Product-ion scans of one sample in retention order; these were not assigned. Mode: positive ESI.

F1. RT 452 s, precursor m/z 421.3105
Product m/z	RA
109.1036	326
118.9242	391
120.0795	362
145.1039	333
172.1136	398
179.1375	340
189.1132	376
218.0562	427
264.1705	340
309.1577	319
313.1496	369
337.9166	348
379.3266	348
403.2804	478
403.3217	413
404.3056	384
419.2749	999
419.3117	514

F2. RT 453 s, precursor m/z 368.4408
Product m/z	RA
56.8959	481
105.0711	599
125.0551	427
136.1133	436
137.1323	390
142.9997	390
158.9943	400
173.0868	454
177.1031	400
205.1082	490
242.2809	509
243.8573	436
256.2970	999
257.1372	400
263.0659	418
266.9964	472
267.1070	436
325.2043	409

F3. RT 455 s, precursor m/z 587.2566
Product m/z	RA
93.0675	575
155.1109	561
167.1064	739
169.0934	917
208.1154	711
210.1042	602
237.1443	643
247.9713	575
307.2476	657
345.2418	643
375.2455	575
387.2773	588
391.6924	561
484.2164	615
486.1665	615
513.2333	793
527.2234	999
569.4903	684

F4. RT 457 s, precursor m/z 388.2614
Product m/z	RA
94.0222	368
125.0974	368
134.0924	424
138.0685	392
177.0290	424
181.0477	360
184.0812	376
185.9764	368
214.9203	384
224.0014	384
227.1581	408
235.1375	376
257.9645	384
262.1693	408
277.1702	392
321.3643	480
341.1830	999
342.1868	376

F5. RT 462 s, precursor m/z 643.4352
Product m/z	RA
109.1016	89
161.1295	78
209.1555	78
288.0978	86
291.1430	75
319.1272	75
325.2037	102
326.2007	126
341.1769	999
342.1852	174
343.1820	100
360.1834	78
374.3082	83
388.2416	143
431.2505	73
524.8401	73
640.0754	88
640.4086	78

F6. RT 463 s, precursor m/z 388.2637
Product m/z	RA
98.9761	217
107.0840	310
121.1032	225
123.1149	333
148.1093	341
149.0957	349
166.1014	244
167.1059	236
176.1064	217
252.1440	213
276.1176	666
328.2320	441
329.2296	197
341.1736	999
342.1803	538
342.2259	213
345.1593	360
359.1979	341

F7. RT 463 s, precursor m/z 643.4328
Product m/z	RA
131.8534	111
179.0870	111
223.1261	131
253.1159	109
283.1965	107
327.2045	168
341.1763	999
342.1770	237
343.1746	194
343.2171	150
359.1866	189
374.3060	150
388.2459	139
389.1388	107
389.2514	115
443.3452	113
494.2735	124
641.3875	118

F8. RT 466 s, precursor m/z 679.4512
Product m/z	RA
122.1012	898
268.1811	728
283.0995	728
310.2263	694
323.1611	677
349.1349	948
372.3929	745
392.3218	694
406.1169	694
407.1846	711
421.2322	762
435.1859	762
468.2524	762
471.4147	779
473.3051	677
548.8933	999
577.0946	745
613.3988	728

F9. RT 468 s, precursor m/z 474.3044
Product m/z	RA
161.1018	494
165.0516	580
166.1376	602
202.1194	494
203.0751	623
220.1278	999
235.1375	634
238.1418	870
245.1613	591
268.7946	537
279.1898	537
291.2383	505
302.1261	505
347.1904	505
362.1587	666
377.2795	591
414.1953	516
415.2735	526

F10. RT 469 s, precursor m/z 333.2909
Product m/z	RA
92.0581	69
95.0807	70
98.9742	70
102.9862	103
110.0976	80
119.0872	72
147.1154	69
152.1081	150
156.0067	73
161.0941	77
191.0755	83
195.0925	88
196.9974	69
202.0891	72
224.1267	999
224.9046	85
232.1315	73
244.1057	72

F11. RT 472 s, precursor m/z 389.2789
Product m/z	RA
127.1156	317
135.0519	251
149.0225	410
164.0022	229
166.0349	246
171.0346	268
185.9789	240
199.0645	251
211.0452	229
233.0939	279
251.1275	235
259.1100	235
260.9297	257
266.0862	235
327.1847	317
343.1871	999
387.2351	262
387.2921	246

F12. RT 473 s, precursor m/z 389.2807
Product m/z	RA
95.0709	150
96.0847	136
121.0959	139
138.0308	177
147.0163	139
157.0175	144
159.0617	127
163.0348	127
198.1246	144
225.1014	136
233.0875	141
237.0361	150
278.1380	130
300.0085	133
335.2401	130
343.1902	999
344.0396	171
361.2010	215

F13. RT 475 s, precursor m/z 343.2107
Product m/z	RA
93.0671	521
117.0734	651
149.1288	999
153.0163	510
155.1028	489
166.0319	999
169.1626	532
174.0696	467
191.0257	467
205.0506	500
223.0990	532
225.1089	467
243.0336	597
246.0964	478
263.1233	576
266.0922	478
271.1419	543
290.1685	586

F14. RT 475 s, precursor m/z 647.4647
Product m/z	RA
101.0561	71
174.0512	68
278.1690	80
287.1859	79
327.2181	85
332.1530	74
337.1650	69
343.1918	999
343.2449	71
344.1955	311
344.6783	96
360.2822	69
361.2006	122
363.2388	71
369.2341	80
379.3341	71
564.2419	72
645.3992	89

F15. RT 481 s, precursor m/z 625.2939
Product m/z	RA
141.0831	505
149.0897	602
165.0900	505
225.1259	537
277.1437	687
337.2373	580
343.1912	817
348.2137	569
349.2086	999
361.2034	859
371.2153	559
387.2572	505
464.3763	505
511.4126	548
516.7693	505
555.1089	537
564.2674	602
607.2561	709

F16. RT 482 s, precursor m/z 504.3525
Product m/z	RA
120.0533	303
173.1309	303
176.9941	322
180.0657	310
236.1249	999
270.0255	348
295.1227	348
332.1713	373
343.1877	778
369.2037	500
392.2044	329
394.2515	316
405.3227	316
444.3040	341
444.3596	335
445.3396	348
501.3574	607
502.3718	399

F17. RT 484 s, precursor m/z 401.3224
Product m/z	RA
114.0926	625
131.0840	719
133.0282	749
137.0595	687
153.0518	922
163.0753	703
164.1139	640
198.0039	625
210.0800	999
211.0215	719
227.0463	625
290.1616	609
326.2304	656
341.1766	640
343.1857	656
359.2627	719
361.1985	937
387.2040	625

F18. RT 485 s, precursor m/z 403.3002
Product m/z	RA
109.0621	321
115.0729	293
154.9865	364
159.0769	307
165.0923	293
173.1310	307
194.1249	364
207.0938	614
227.0078	321
239.1339	307
240.1136	364
259.9627	307
309.7181	328
319.2069	421
343.1903	514
385.2479	321
401.2652	364
401.3047	999

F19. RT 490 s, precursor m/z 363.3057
Product m/z	RA
95.0854	212
123.0782	578
124.0844	134
137.0924	121
165.1260	124
167.0599	116
179.1424	999
180.1476	129
185.1142	119
205.1500	155
226.8853	137
251.1877	157
275.2033	132
292.1596	137
297.8927	139
301.1859	121
307.2346	119
361.2360	186

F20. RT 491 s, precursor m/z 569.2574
Product m/z	RA
146.8936	581
166.0658	702
181.0852	648
186.0985	702
208.1065	567
226.9472	999
247.1036	567
277.1503	675
337.1861	662
340.2208	635
379.1918	567
400.2307	810
405.3398	567
413.8512	635
431.8588	567
452.0550	648
471.3981	554
546.1789	607

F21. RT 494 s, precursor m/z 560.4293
Product m/z	RA
81.8744	345
104.1086	507
111.0752	251
129.0688	241
153.0872	371
237.1256	246
251.1216	267
274.1235	235
289.1363	256
363.1945	235
417.2973	235
420.4816	256
444.2433	267
499.3097	241
501.3291	999
502.3408	899
525.3517	293
557.3436	246

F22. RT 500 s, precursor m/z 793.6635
Product m/z	RA
94.0278	330
151.0839	383
161.1369	406
184.0682	608
221.1832	346
222.1754	616
250.1856	999
252.2166	398
267.1714	338
336.2248	338
365.2334	376
369.2651	338
407.1923	473
407.2968	473
408.3499	466
419.2816	338
481.2796	346
749.0989	398

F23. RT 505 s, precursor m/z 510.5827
Product m/z	RA
104.1054	661
123.0422	837
139.1144	661
151.0743	779
193.0391	647
236.2251	632
240.1107	661
240.2681	705
255.2892	749
266.1317	749
358.1591	647
399.1958	690
422.1971	661
470.9657	764
484.2057	661
492.5436	647
508.3304	852
508.5412	999

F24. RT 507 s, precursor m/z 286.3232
Product m/z	RA
102.0903	440
108.0316	394
111.0101	358
116.1176	403
121.1421	412
123.0731	422
128.0644	385
130.1223	412
133.0929	477
139.1158	578
143.0306	412
145.0994	431
147.0865	376
157.0153	403
163.1470	477
267.1426	367
272.1562	394
284.2945	999

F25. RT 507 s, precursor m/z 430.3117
Product m/z	RA
119.0873	240
133.0309	251
187.1180	289
200.1951	240
228.1972	235
241.0524	306
244.1090	240
287.0180	240
289.2986	257
318.1673	999
318.2000	513
319.1722	606
371.2219	295
371.3271	278
372.2370	268
373.2810	306
375.2294	257
375.2756	246

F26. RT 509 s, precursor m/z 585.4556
Product m/z	RA
64.9962	451
105.0711	730
107.0853	826
135.0788	730
161.0564	480
169.0991	480
185.1250	913
201.1364	461
237.1584	624
270.2746	480
291.0889	471
356.2543	461
401.0075	519
421.2591	999
523.3536	471
543.2452	480
583.3578	778
585.4518	720

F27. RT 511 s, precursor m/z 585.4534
Product m/z	RA
121.0996	340
207.1198	326
212.1281	360
239.1341	333
261.1903	374
298.3256	326
314.3277	340
317.1744	625
355.2535	442
390.3810	333
421.2532	999
422.2560	367
475.3494	353
543.2360	340
583.2772	462
583.4068	612
583.8826	340
585.4601	550

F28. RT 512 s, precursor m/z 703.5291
Product m/z	RA
193.0809	106
209.0547	115
317.1319	106
317.1957	110
321.2283	108
355.2460	231
358.8184	112
363.2545	106
371.2236	999
372.2240	428
374.2412	110
374.2708	106
377.2532	307
389.2346	138
390.2342	121
408.3259	110
423.3418	110
699.9809	277

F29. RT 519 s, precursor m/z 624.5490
Product m/z	RA
64.0689	916
73.8748	882
139.0714	833
145.1091	799
165.1796	999
167.1449	999
207.1829	733
213.1180	783
237.0705	849
265.1103	733
336.2914	833
342.2561	749
354.2267	882
410.4854	799
438.1855	766
606.2756	933
621.4171	766
622.3970	916

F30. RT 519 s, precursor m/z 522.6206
Product m/z	RA
121.1006	460
123.0799	469
195.0971	450
201.1653	549
235.1316	609
256.2699	450
262.1372	529
264.1153	649
271.1723	519
276.2466	460
371.2231	519
372.2784	629
481.2366	999
482.2860	489
518.9844	460
519.2021	489
520.3184	489
520.4163	629

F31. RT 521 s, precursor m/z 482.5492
Product m/z	RA
123.1149	484
136.1223	525
140.9834	474
161.1008	515
184.0726	535
185.1138	484
199.0952	464
226.2496	464
266.1021	535
268.2820	535
289.1830	494
293.1396	494
305.9569	484
323.2224	515
377.2981	556
425.1799	999
479.2294	474
480.5115	752

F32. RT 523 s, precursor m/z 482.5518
Product m/z	RA
104.1067	683
110.9116	521
111.0862	581
117.0543	384
123.0776	444
123.1218	504
165.1258	418
179.1033	410
189.0042	478
191.1060	435
209.0896	470
212.0963	461
219.0277	401
254.2839	999
262.1080	427
358.1670	410
464.5135	572
480.5148	504

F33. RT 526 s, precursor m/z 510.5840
Product m/z	RA
107.0858	461
111.1196	495
149.0988	444
221.1144	410
254.2760	999
256.2625	418
258.2762	470
282.3107	726
286.3136	555
287.3083	453
305.1563	478
409.1218	418
443.3414	470
448.4171	444
476.7744	427
492.5479	768
493.5483	512
508.5486	786

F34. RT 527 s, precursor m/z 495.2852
Product m/z	RA
107.0840	999
113.0915	650
124.0797	562
146.1031	600
150.0899	587
199.1065	737
207.1781	575
220.9372	675
231.0954	625
269.1270	562
277.1398	662
280.2266	600
307.1070	675
323.1574	662
347.1812	562
423.3712	562
493.2176	950
493.3003	600

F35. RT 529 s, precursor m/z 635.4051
Product m/z	RA
80.0599	411
204.1113	451
209.0862	411
226.9467	999
233.0883	492
251.0862	572
269.1108	411
293.1634	733
297.2032	580
381.2172	467
425.3267	556
429.0785	419
516.8359	427
575.3578	548
632.4216	516
633.1459	991
633.4033	645
633.4242	733

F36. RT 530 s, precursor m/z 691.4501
Product m/z	RA
95.0806	204
107.9590	209
166.1269	204
173.1008	223
182.0744	204
203.1342	228
226.9476	349
265.1387	242
345.1628	293
358.3055	999
381.3100	200
389.2014	195
411.2668	204
550.4233	204
573.4325	232
602.5328	251
645.4284	204
664.4374	246

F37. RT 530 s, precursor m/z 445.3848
Product m/z	RA
110.0641	257
133.1018	341
151.1059	275
191.1055	305
269.1857	263
275.1618	293
291.1697	263
293.1497	275
294.1490	263
297.1676	257
303.2404	293
359.2140	263
376.2201	317
387.2719	281
399.2445	305
407.2042	275
443.2889	383
443.3479	999

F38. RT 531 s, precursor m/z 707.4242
Product m/z	RA
115.0685	733
166.1295	716
188.1018	733
197.0698	699
226.9536	766
253.1371	733
270.2284	699
283.1996	949
319.1694	749
319.3010	733
340.1778	699
347.1958	999
385.3003	833
386.2737	716
405.3387	716
424.1863	733
519.3910	716
533.3850	833

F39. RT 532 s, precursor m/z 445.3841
Product m/z	RA
107.0493	364
137.0881	380
141.0574	372
206.1245	364
217.1145	429
227.0984	454
255.1624	380
273.1787	372
278.9959	372
291.1741	495
309.1797	438
376.3295	364
383.2415	372
385.1355	372
385.2430	372
399.2308	388
421.7603	388
443.3526	999

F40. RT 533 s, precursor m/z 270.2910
Product m/z	RA
107.0514	999
138.0991	622
183.1456	603
185.1172	716
186.1205	584
192.9846	792
196.8862	829
228.2307	716
229.1065	490
231.8532	603
237.0003	565

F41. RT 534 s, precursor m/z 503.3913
Product m/z	RA
159.1150	474
213.0194	474
219.1341	505
229.1125	443
235.0891	474
305.1092	463
339.1410	484
367.2306	494
391.2072	628
392.2192	618
415.3878	505
443.3591	525
459.3807	515
471.7402	494
485.3995	474
501.3047	577
501.3384	525
501.3942	999

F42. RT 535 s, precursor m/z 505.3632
Product m/z	RA
191.0613	409
207.1019	385
226.0765	385
277.1405	434
342.2325	467
393.2225	548
415.3806	434
416.3907	532
417.2821	409
425.1906	393
427.7061	442
430.7741	442
486.3848	639
502.3881	442
503.3033	631
503.3354	622
503.3654	680
503.4000	999

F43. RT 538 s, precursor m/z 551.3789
Product m/z	RA
121.0563	390
125.0970	353
139.0778	428
183.0746	360
207.0533	376
209.0744	360
259.0292	360
259.1765	398
284.2922	398
363.9521	376
365.2747	368
377.1856	751
438.2142	436
439.2358	383
447.2503	398
449.3068	413
491.3462	360
549.3394	999

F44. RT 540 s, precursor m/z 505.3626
Product m/z	RA
107.0450	162
111.1129	172
125.0974	159
132.0593	155
175.8498	169
193.0811	207
237.1898	155
249.1759	155
252.8907	169
394.2326	217
410.9650	162
445.3239	307
487.3054	179
502.3944	424
503.1460	155
503.2830	190
503.3241	296
503.3977	999

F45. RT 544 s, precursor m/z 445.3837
Product m/z	RA
104.9590	661
107.0925	571
141.0878	506
153.0540	493
281.2043	649
286.1220	766
286.3139	597
291.2215	506
299.7336	532
317.2282	571
341.2368	519
361.0546	532
365.1506	649
377.2450	623
390.3145	584
399.2400	584
443.2115	571
443.3587	999

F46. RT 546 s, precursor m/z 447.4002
Product m/z	RA
123.1197	230
152.1088	207
160.9809	253
163.0684	221
177.1563	230
202.1434	226
207.0257	253
237.1075	207
278.1855	221
331.1757	207
333.1781	281
363.2290	216
379.2427	198
387.2342	216
389.2774	207
403.2712	239
445.3255	829
445.3621	999

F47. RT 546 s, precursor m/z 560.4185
Product m/z	RA
179.0680	134
197.0798	238
236.1276	393
252.1303	118
254.1384	112
388.2432	145
391.2096	132
446.2551	143
448.2668	534
451.2267	304
471.4209	173
500.3711	615
501.3712	199
503.3274	186
557.4186	119
557.4685	145
557.4879	189
558.3779	999

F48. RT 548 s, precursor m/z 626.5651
Product m/z	RA
95.0886	463
147.1035	447
158.9617	414
163.1496	755
207.1858	455
226.9493	512
267.2562	674
276.2034	422
281.1608	439
283.1868	999
295.3013	439
329.2367	772
340.2116	447
375.3259	414
463.2831	544
560.3858	666
611.7543	414
624.5266	666

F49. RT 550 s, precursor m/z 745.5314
Product m/z	RA
80.9888	616
193.0810	616
276.1371	807
277.1089	629
323.1113	657
349.6671	698
359.1430	616
414.2721	794
418.2924	794
465.2065	712
474.3138	671
581.8863	657
656.5101	684
664.4437	643
664.5104	999
685.4782	999
709.3615	698
743.4687	629

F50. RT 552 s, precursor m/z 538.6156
Product m/z	RA
113.1320	73
121.0989	77
151.1421	70
162.1317	73
163.1161	80
164.1069	67
194.0781	71
206.1129	70
208.1371	76
236.1253	144
242.9599	66
254.9810	76
495.2991	999
496.3050	363
497.3042	87
520.5806	167
536.5683	181
536.6140	267

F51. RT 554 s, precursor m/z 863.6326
Product m/z	RA
242.7514	51
289.1998	52
389.2680	53
391.2790	375
392.2874	132
393.3020	61
438.4994	98
466.1867	55
474.3330	65
474.3651	55
475.3462	62
477.3199	151
495.2965	999
496.3003	335
571.4799	55
573.4037	50
745.4367	50
794.5051	56

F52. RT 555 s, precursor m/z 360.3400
Product m/z	RA
90.9768	300
113.0601	381
131.0915	427
151.0355	309
158.9634	999
172.7859	390
179.1008	291
179.1487	418
195.0778	318
203.0612	345
207.1659	481
223.8322	318
237.0400	327
239.0760	418
261.1521	481
301.1620	318
316.0773	381
358.1899	372

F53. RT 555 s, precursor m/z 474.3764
Product m/z	RA
171.1051	61
172.1135	62
211.0948	95
249.0715	181
250.0673	90
250.1027	79
305.1309	415
306.1374	90
307.1350	84
361.1934	999
362.1993	169
362.2203	251
363.2037	79
365.1908	101
390.2085	59
417.2534	77
418.2553	84
472.3887	76

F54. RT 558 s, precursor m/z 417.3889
Product m/z	RA
109.0997	785
134.0337	767
145.1019	945
208.1524	874
213.0511	945
220.1662	767
223.1086	767
236.1305	838
249.1792	821
298.2776	803
305.2061	767
307.1530	874
341.2845	856
349.1614	856
349.2010	785
371.2493	785
415.1984	856
415.3128	999

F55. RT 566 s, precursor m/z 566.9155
Product m/z	RA
137.0601	345
139.1089	308
142.1513	364
158.9648	808
165.0875	321
193.0563	351
207.0483	321
226.9441	999
282.3194	389
296.8905	290
301.1445	296
314.1889	308
315.1950	321
520.5793	697
521.5793	530
564.3786	358
564.8585	308
565.3629	401

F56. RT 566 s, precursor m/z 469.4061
Product m/z	RA
123.1201	597
128.1163	631
133.9854	585
156.1139	517
172.1130	505
173.0816	505
177.0900	505
179.1726	528
215.1364	574
217.2083	493
256.0215	562
360.3250	666
415.2738	517
440.3046	723
466.5254	654
467.2699	551
467.5318	999
467.8270	528

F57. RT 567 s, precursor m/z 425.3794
Product m/z	RA
95.0906	588
109.0956	725
159.1149	657
179.1084	575
184.8896	616
195.0972	657
196.1968	602
199.1547	657
215.1773	602
221.0384	657
229.0039	698
277.1041	602
296.1126	725
312.1475	753
336.2366	684
362.2242	999
363.1718	602
423.2379	972

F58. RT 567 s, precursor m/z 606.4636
Product m/z	RA
122.1080	193
123.0401	193
135.0057	201
164.0815	193
226.9639	212
265.1459	286
280.1606	253
305.2112	197
322.1624	999
323.1685	542
357.2299	204
364.2422	201
434.2897	338
446.3519	197
511.5537	245
546.4321	319
603.3459	208
604.5078	256

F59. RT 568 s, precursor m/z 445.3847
Product m/z	RA
62.0506	753
109.1038	739
123.0378	602
125.0949	630
146.1106	602
174.9062	821
178.9914	657
191.1032	739
211.9920	985
277.1569	643
345.1821	616
345.2712	616
385.1762	657
385.3168	657
387.2258	671
415.3384	616
430.2182	616
443.3403	999

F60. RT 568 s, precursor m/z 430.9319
Product m/z	RA
90.9767	598
109.0997	383
136.0274	504
158.9639	999
161.1296	411
163.1445	383
177.1534	476
257.1882	467
270.3043	411
276.1340	551
276.1968	420
299.2822	467
317.2101	448
321.2323	439
331.2368	448
385.3029	429
413.5070	392
429.3374	560

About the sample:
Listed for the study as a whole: Acropora, Porites
Mass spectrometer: maXis
Preparation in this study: Tissue discs extracted in 70% methanol/30% water; Bruker maXis qTOF, water-acetonitrile gradient with 0.1% formic acid, 0.5 ml/min, positive mode data-dependent MS/MS.
This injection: material: coral or algae tissue disc; method: maXis qTOF positive mode; extract: 70% methanol; setting: Starbuck island; transect sample: B
Study: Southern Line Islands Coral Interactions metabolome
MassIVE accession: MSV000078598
